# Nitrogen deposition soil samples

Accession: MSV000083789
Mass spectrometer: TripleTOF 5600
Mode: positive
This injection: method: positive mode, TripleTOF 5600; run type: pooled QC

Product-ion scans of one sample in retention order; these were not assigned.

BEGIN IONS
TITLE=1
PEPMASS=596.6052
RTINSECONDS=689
81.071 3
95.086 4
151.147 6
258.243 4
278.276 6
281.300 9
282.281 24
284.291 8
299.309 4
532.535 3
532.570 5
537.534 16
550.557 10
560.511 5
560.539 11
561.483 8
577.391 8
578.547 100
END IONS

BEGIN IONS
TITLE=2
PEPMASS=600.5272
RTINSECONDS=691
70.069 4
101.060 4
252.261 17
264.256 7
264.274 14
282.286 21
299.319 10
300.288 15
327.263 8
411.338 3
439.374 12
523.530 26
564.543 17
565.507 13
582.542 65
582.568 49
583.469 24
600.521 100
END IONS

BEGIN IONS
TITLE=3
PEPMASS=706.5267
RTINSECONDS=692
73.032 7
105.070 11
109.100 11
147.084 12
151.062 36
152.058 61
247.209 5
345.156 48
403.364 69
565.523 12
621.576 9
671.639 66
688.575 18
689.463 9
689.619 9
706.523 100
END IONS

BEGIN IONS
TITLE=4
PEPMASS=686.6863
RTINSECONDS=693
105.071 6
355.300 2
356.304 3
384.326 11
385.330 15
386.340 37
387.346 27
401.352 8
402.355 10
403.369 10
404.369 11
668.612 100
669.629 14
END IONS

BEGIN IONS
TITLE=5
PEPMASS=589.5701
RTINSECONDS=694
111.046 24
121.102 8
133.084 16
173.079 20
181.085 24
183.104 14
284.266 27
307.308 70
308.286 20
308.301 39
310.301 40
373.199 10
553.573 29
571.535 24
573.284 87
573.323 42
573.396 27
589.573 100
END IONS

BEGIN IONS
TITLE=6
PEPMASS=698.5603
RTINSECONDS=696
80.051 7
278.246 5
332.295 25
339.243 6
374.347 34
381.299 9
416.389 70
619.517 100
630.572 4
638.627 4
644.579 9
644.602 21
662.593 7
662.619 11
663.573 6
664.585 5
680.614 41
681.616 6
END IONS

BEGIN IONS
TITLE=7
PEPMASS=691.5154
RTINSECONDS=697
110.032 2
151.062 100
409.406 2
550.554 2
691.508 82
END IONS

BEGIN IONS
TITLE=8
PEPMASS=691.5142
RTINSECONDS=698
151.062 100
691.512 86
END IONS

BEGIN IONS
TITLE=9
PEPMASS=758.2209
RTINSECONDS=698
73.048 3
147.066 9
207.036 7
221.086 15
267.002 3
281.051 54
295.105 2
299.061 2
324.989 2
326.969 9
341.018 26
355.069 17
415.034 19
429.086 20
474.998 3
503.107 31
618.555 3
758.219 100
END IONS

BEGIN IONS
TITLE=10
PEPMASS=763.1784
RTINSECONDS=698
147.067 6
173.083 4
221.082 5
281.050 14
282.049 6
283.049 13
284.050 10
285.039 4
324.982 5
326.961 10
341.012 7
355.080 6
358.065 5
385.323 9
403.369 8
432.081 6
668.603 20
763.183 100
END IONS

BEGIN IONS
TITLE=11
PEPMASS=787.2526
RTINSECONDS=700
46.069 72
102.129 100
103.134 22
105.071 14
329.266 51
413.196 43
648.656 54
669.582 55
702.575 75
703.637 56
719.599 38
770.558 59
END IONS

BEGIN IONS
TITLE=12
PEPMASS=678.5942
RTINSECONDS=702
133.086 13
177.114 3
276.232 45
291.227 11
291.242 9
374.325 10
381.292 20
384.389 5
416.394 39
678.588 100
END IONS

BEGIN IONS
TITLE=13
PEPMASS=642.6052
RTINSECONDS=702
81.072 3
109.102 3
276.224 3
282.318 4
294.271 6
294.313 11
295.297 4
312.291 8
312.325 25
318.293 5
330.291 4
360.317 10
563.450 11
588.579 4
606.580 9
607.545 4
624.584 68
642.596 100
END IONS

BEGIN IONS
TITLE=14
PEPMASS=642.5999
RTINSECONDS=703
95.088 3
109.102 3
276.231 4
282.313 6
294.278 3
294.313 14
312.287 3
312.325 34
318.287 3
330.286 6
356.316 2
360.322 8
563.452 9
563.481 5
588.575 8
606.589 5
624.592 73
642.595 100
END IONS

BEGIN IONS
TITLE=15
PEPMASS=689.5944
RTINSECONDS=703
102.131 1
164.094 3
310.312 2
312.332 4
373.329 1
389.349 3
512.410 7
604.504 3
610.570 2
671.613 8
672.627 1
689.592 100
END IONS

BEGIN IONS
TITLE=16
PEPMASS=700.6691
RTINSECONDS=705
105.071 3
131.089 3
355.298 4
358.306 7
382.312 3
384.327 48
386.343 8
401.353 31
403.362 2
641.592 14
641.635 3
664.571 3
664.612 4
665.598 100
682.616 6
683.609 17
683.639 3
700.672 9
END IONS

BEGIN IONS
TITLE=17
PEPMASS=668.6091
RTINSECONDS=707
291.236 9
309.229 12
337.267 19
384.324 21
385.325 24
386.338 17
387.337 22
387.353 14
401.355 8
402.360 9
404.356 14
623.528 9
650.553 9
650.640 24
650.656 7
650.673 11
663.574 100
663.630 9
END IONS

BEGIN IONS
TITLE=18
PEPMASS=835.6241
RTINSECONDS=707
116.967 6
134.977 3
195.036 100
685.614 2
723.609 2
835.622 94
END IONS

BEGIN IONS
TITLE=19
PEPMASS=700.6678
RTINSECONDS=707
105.071 6
164.094 2
355.302 8
358.312 25
367.308 3
375.338 14
384.328 41
385.332 2
386.343 33
401.353 31
403.371 13
641.595 77
664.595 4
665.596 100
682.605 4
683.607 24
700.672 39
END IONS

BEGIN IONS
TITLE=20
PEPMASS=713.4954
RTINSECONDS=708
105.072 7
382.368 8
384.324 26
385.324 11
386.336 14
387.342 13
401.351 17
402.360 7
403.363 9
404.371 12
412.360 8
414.375 34
431.401 18
466.462 55
484.475 30
667.613 7
668.622 57
695.644 100
END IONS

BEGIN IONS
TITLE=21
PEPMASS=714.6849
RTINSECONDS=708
74.098 42
384.324 22
385.315 21
386.331 21
386.346 67
387.345 26
403.369 21
415.382 25
467.457 58
551.514 20
663.575 100
663.601 45
669.601 38
669.643 40
696.628 56
696.670 22
697.651 30
697.683 30
END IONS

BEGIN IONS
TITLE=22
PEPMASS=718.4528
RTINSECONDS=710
355.297 5
367.299 2
384.326 41
401.352 32
506.455 3
665.594 100
683.604 23
701.615 49
END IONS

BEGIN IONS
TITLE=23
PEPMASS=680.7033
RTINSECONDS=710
100.113 9
338.350 3
355.368 23
364.361 6
366.374 8
381.385 44
383.403 21
439.178 2
440.203 2
495.261 16
495.282 2
607.374 3
621.624 100
644.625 3
645.625 93
662.609 11
663.446 18
663.631 23
END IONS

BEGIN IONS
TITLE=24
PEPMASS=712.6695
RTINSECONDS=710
105.070 4
384.328 21
386.342 44
401.350 20
403.366 9
403.385 4
439.358 5
466.474 3
484.459 5
644.569 7
645.635 4
649.648 16
667.611 100
681.645 5
694.597 5
694.643 5
695.639 7
712.665 35
END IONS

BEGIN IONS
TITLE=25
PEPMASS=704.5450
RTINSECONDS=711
164.093 14
384.324 1
385.334 3
386.323 1
386.343 4
387.347 4
388.347 3
401.349 1
402.358 3
403.359 3
404.365 2
405.370 1
668.608 9
669.617 18
686.604 1
687.631 7
702.287 2
704.542 100
END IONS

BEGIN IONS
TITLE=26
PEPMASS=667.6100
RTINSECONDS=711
100.113 8
105.072 6
355.361 12
382.375 14
383.400 27
384.325 28
384.398 35
384.418 8
385.332 5
386.342 88
401.351 31
403.365 14
622.608 8
622.628 34
622.659 6
631.610 6
649.654 78
667.608 100
END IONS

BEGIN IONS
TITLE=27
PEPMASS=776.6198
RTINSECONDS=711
74.100 18
327.286 70
327.306 6
355.330 17
375.334 7
386.344 26
401.359 21
403.359 11
579.531 100
641.598 36
665.616 27
667.598 18
669.603 18
681.580 14
685.626 32
701.599 9
703.631 12
776.618 35
END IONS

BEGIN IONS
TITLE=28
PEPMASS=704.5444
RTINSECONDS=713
164.093 15
384.326 1
385.330 3
386.336 3
387.344 3
388.350 2
401.350 1
402.356 2
403.358 2
404.364 1
405.370 1
641.577 1
666.591 1
668.602 8
669.614 12
686.613 1
687.634 4
704.545 100
END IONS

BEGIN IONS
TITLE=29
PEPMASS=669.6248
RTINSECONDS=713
105.071 7
106.075 1
191.172 1
195.042 2
283.284 2
355.071 2
386.336 30
387.337 2
388.341 3
403.355 2
403.389 5
405.377 3
624.646 4
634.550 3
651.637 2
663.531 5
663.577 14
669.618 100
END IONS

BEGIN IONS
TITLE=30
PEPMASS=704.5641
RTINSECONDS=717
164.095 45
384.322 8
385.328 26
386.333 28
387.339 24
388.348 11
401.353 8
402.356 21
403.357 18
404.367 15
641.588 6
659.600 4
666.605 4
668.607 82
669.616 100
686.590 4
686.625 10
687.629 23
END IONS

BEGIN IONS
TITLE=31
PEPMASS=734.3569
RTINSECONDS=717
173.081 13
372.313 10
373.184 17
384.322 10
384.339 17
399.331 10
401.349 16
654.487 8
663.590 38
667.612 26
681.573 29
681.604 29
699.608 31
703.619 12
717.337 100
717.611 66
717.650 12
734.357 83
END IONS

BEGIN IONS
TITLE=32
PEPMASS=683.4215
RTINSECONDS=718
100.113 5
365.358 8
366.366 4
381.379 10
382.389 18
383.390 12
384.326 32
386.344 5
401.356 23
429.089 6
620.616 4
645.618 4
645.652 4
647.637 100
665.564 10
665.587 46
665.626 34
683.421 36
END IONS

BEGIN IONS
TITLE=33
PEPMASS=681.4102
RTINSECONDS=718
100.113 5
364.356 10
381.384 34
645.628 100
663.638 30
664.453 2
681.419 8
END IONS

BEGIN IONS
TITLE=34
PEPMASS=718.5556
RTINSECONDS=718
355.300 4
367.296 2
381.378 3
384.325 37
401.352 32
665.595 100
683.607 23
701.615 48
718.550 4
END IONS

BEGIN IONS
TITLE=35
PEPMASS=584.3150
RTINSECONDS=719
107.052 2
133.065 3
145.064 7
163.075 5
194.111 6
266.283 11
284.283 6
566.548 100
584.318 20
END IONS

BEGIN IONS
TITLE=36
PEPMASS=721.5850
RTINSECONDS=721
384.322 5
385.333 5
386.331 15
386.360 5
387.334 13
402.365 10
403.350 15
404.359 7
642.590 10
666.601 3
667.616 6
668.605 40
668.644 5
686.608 16
686.632 5
704.619 39
704.645 15
721.578 100
END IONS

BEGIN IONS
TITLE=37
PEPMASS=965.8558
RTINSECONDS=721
382.382 23
384.324 13
384.344 6
401.350 40
645.627 15
646.629 37
646.651 21
647.636 48
647.669 6
665.590 100
665.628 4
665.657 19
723.600 4
881.397 9
929.872 7
947.838 21
947.882 25
947.923 14
END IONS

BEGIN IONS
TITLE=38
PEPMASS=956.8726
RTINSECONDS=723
358.311 10
375.335 12
384.327 12
401.350 14
639.580 99
665.601 4
921.836 12
939.839 100
940.823 3
END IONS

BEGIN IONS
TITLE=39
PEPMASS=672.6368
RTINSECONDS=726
105.071 11
147.081 3
295.224 2
344.319 3
344.332 10
358.309 14
372.327 44
375.340 5
385.326 4
386.342 28
389.348 12
389.359 5
400.350 8
403.367 16
616.586 3
654.591 11
654.614 5
655.608 100
END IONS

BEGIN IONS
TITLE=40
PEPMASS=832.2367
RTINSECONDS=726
73.050 2
147.065 4
207.030 2
221.084 12
267.003 9
281.051 23
295.108 2
326.971 3
341.022 11
355.070 57
415.031 7
429.084 4
429.104 3
489.059 2
503.097 3
503.115 3
577.115 6
832.237 100
END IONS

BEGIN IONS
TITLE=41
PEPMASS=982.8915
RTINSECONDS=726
367.302 4
381.373 3
384.331 11
401.352 23
403.383 5
665.589 100
665.619 23
682.602 6
947.869 11
965.791 5
965.860 73
965.932 22
982.896 5
END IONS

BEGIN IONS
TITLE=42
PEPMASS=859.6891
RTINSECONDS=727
116.970 13
158.156 17
195.034 26
381.380 6
383.398 17
647.616 9
647.643 100
665.637 10
665.658 31
678.273 4
702.603 4
723.596 4
723.623 12
END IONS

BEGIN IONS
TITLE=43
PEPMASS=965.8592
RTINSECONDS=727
355.296 8
355.373 7
381.378 7
384.333 16
401.349 23
619.590 7
619.610 14
619.635 6
620.606 20
620.635 7
646.638 11
647.633 14
647.651 5
665.599 100
665.640 19
920.883 12
920.897 11
947.854 8
END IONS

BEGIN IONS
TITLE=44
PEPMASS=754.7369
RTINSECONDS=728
74.098 5
118.122 4
364.356 6
381.385 18
495.447 10
565.585 6
645.595 10
645.629 100
647.632 10
659.668 5
663.633 6
663.663 5
681.645 54
681.676 9
681.707 11
END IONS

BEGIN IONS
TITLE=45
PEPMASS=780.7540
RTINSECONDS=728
335.120 3
335.127 6
364.357 12
381.370 16
381.389 17
521.467 5
549.495 5
645.636 100
646.637 7
663.602 8
663.635 16
663.671 3
681.640 55
681.681 21
723.564 8
723.600 17
780.750 12
END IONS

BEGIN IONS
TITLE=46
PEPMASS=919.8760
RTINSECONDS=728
100.114 2
338.347 3
355.366 7
381.383 7
619.609 72
619.668 2
645.628 3
901.867 16
919.872 100
END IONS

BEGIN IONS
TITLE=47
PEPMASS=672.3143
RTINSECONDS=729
80.052 7
105.073 7
107.051 7
133.061 13
145.062 13
155.090 3
163.074 16
181.085 6
282.277 9
287.133 14
372.324 77
386.318 16
386.343 79
403.362 17
637.281 21
655.607 39
655.641 14
672.314 100
END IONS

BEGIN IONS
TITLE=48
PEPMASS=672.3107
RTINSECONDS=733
105.075 9
119.086 11
133.066 13
145.064 9
163.075 14
265.132 21
372.325 14
386.338 14
400.372 8
487.211 9
587.544 17
636.586 23
654.589 56
654.615 32
655.279 14
655.616 27
655.633 11
672.318 100
END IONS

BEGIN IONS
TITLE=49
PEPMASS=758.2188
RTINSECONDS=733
74.099 36
221.087 21
281.051 81
341.018 15
384.323 26
386.343 12
401.354 14
415.043 13
429.080 21
503.091 17
667.623 17
681.590 14
685.614 21
695.639 48
699.600 26
713.657 13
739.549 25
758.225 100
END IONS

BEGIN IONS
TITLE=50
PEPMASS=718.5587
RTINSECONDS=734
355.299 4
367.295 2
384.324 41
401.353 33
665.595 100
683.604 20
701.615 50
718.557 7
END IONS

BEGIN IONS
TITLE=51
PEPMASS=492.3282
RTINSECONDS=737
91.056 20
105.072 45
107.050 51
121.065 26
133.066 69
145.067 54
147.082 28
159.082 25
163.076 100
171.080 14
177.090 13
189.093 28
265.121 13
307.137 13
325.143 28
339.153 15
351.161 16
457.199 37
END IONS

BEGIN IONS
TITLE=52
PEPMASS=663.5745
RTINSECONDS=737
364.341 8
381.365 4
381.387 38
439.198 6
495.255 8
551.335 7
607.355 10
607.392 12
645.636 100
663.572 63
END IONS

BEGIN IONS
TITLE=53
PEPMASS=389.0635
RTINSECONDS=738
57.074 6
73.052 6
94.068 5
95.070 11
116.968 46
118.979 2
152.989 5
195.037 100
266.997 15
267.998 9
304.270 10
305.271 19
347.316 3
END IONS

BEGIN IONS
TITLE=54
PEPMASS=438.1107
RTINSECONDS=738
71.088 5
85.101 3
91.055 26
100.115 6
105.072 26
107.051 30
107.966 17
119.088 14
121.064 29
133.065 76
145.067 20
163.076 43
181.090 46
197.097 14
353.128 100
353.144 18
END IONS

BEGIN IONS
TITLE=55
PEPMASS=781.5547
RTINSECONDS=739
100.113 3
195.038 2
382.380 3
592.482 3
646.621 13
646.655 4
664.633 3
664.655 6
679.589 5
682.633 10
682.658 7
682.678 2
723.594 100
781.551 13
END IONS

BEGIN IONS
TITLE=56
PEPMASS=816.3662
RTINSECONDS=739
105.075 3
107.047 4
131.087 5
133.066 7
145.061 1
147.076 3
159.085 3
163.076 9
189.096 2
304.113 8
339.291 6
381.384 9
681.670 3
701.593 13
723.560 3
723.603 6
723.632 18
816.377 100
END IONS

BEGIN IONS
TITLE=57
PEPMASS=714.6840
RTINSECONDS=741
105.070 4
384.328 8
386.343 100
387.338 3
402.359 3
403.369 37
414.371 6
431.398 2
669.626 100
679.316 3
696.636 4
696.665 4
696.683 2
697.669 4
714.681 48
END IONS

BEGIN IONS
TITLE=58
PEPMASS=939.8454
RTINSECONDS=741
131.088 3
384.324 20
385.334 2
386.332 11
386.361 3
401.353 34
414.383 2
639.580 4
665.559 4
665.595 100
665.652 3
683.579 9
683.613 7
921.786 3
921.834 16
921.901 10
939.835 91
END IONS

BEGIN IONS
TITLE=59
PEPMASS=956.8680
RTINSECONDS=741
384.324 26
401.356 25
639.563 11
665.598 89
683.602 14
921.820 10
921.856 10
939.838 100
END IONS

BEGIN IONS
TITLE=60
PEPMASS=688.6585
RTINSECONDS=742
105.071 5
106.074 2
386.344 18
387.345 52
388.348 30
403.369 6
404.370 16
405.373 11
670.627 9
671.633 100
END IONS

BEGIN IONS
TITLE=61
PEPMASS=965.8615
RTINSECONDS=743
384.324 14
401.352 14
403.372 2
645.628 4
646.611 4
646.639 9
647.630 9
664.643 4
665.592 71
670.652 2
683.600 7
683.634 2
723.585 3
902.868 2
920.883 2
947.843 13
947.912 3
965.876 100
END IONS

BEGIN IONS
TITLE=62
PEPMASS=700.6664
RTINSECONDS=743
355.300 6
367.294 4
384.327 38
386.334 12
401.348 37
403.357 6
403.369 2
641.603 4
664.581 5
665.595 100
669.621 8
669.643 2
682.595 4
683.609 19
691.577 14
691.611 37
700.666 10
END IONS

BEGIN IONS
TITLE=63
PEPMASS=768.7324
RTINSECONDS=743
100.112 17
122.099 2
386.340 41
403.359 26
669.624 100
768.731 82
END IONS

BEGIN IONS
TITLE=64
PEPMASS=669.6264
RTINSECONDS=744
105.071 11
122.097 2
386.338 100
403.364 29
669.619 56
END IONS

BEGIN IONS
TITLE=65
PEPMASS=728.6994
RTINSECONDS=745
105.070 6
386.339 99
401.345 3
403.365 41
414.371 3
647.616 3
665.589 4
669.620 100
683.659 3
728.691 70
END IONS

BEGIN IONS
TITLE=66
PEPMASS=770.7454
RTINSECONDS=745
100.114 4
102.094 9
102.128 86
105.073 11
122.096 6
386.336 73
386.354 19
403.370 8
404.385 4
647.604 11
649.649 8
666.607 3
669.608 27
669.647 11
670.646 3
671.664 3
728.716 3
770.749 100
END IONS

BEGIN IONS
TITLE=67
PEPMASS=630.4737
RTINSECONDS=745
89.059 14
89.068 9
133.086 32
630.471 100
END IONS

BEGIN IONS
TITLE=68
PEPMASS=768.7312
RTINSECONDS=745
100.114 5
386.342 32
386.361 7
403.364 22
665.603 3
669.624 100
670.629 5
708.588 5
768.726 68
END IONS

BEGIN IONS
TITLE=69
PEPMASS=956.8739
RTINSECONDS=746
358.309 2
384.327 15
401.351 22
639.581 6
665.598 85
666.610 2
683.611 8
694.602 2
921.794 6
921.832 9
921.867 7
939.785 5
939.846 100
END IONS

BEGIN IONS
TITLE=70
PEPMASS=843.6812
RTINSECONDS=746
100.111 3
195.039 10
366.360 6
649.661 100
649.693 25
723.591 46
723.629 9
843.692 19
END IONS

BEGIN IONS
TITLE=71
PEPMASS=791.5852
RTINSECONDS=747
122.098 22
123.103 10
145.101 9
356.297 15
356.305 7
384.326 76
385.329 52
402.355 5
666.578 27
666.610 27
702.635 19
719.642 19
723.606 100
END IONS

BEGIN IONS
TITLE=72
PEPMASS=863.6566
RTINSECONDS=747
116.970 10
152.987 5
159.018 2
195.037 100
590.508 5
671.650 7
702.594 7
723.568 7
723.600 5
723.630 3
END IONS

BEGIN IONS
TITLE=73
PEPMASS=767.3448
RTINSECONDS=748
395.176 20
767.352 100
END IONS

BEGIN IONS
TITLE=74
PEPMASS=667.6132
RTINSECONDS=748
103.132 4
105.070 12
132.088 5
355.294 4
355.311 6
382.391 25
383.376 6
384.323 30
385.324 9
385.409 20
385.427 4
386.339 54
395.196 9
401.350 23
403.370 20
649.643 100
650.690 21
667.617 73
END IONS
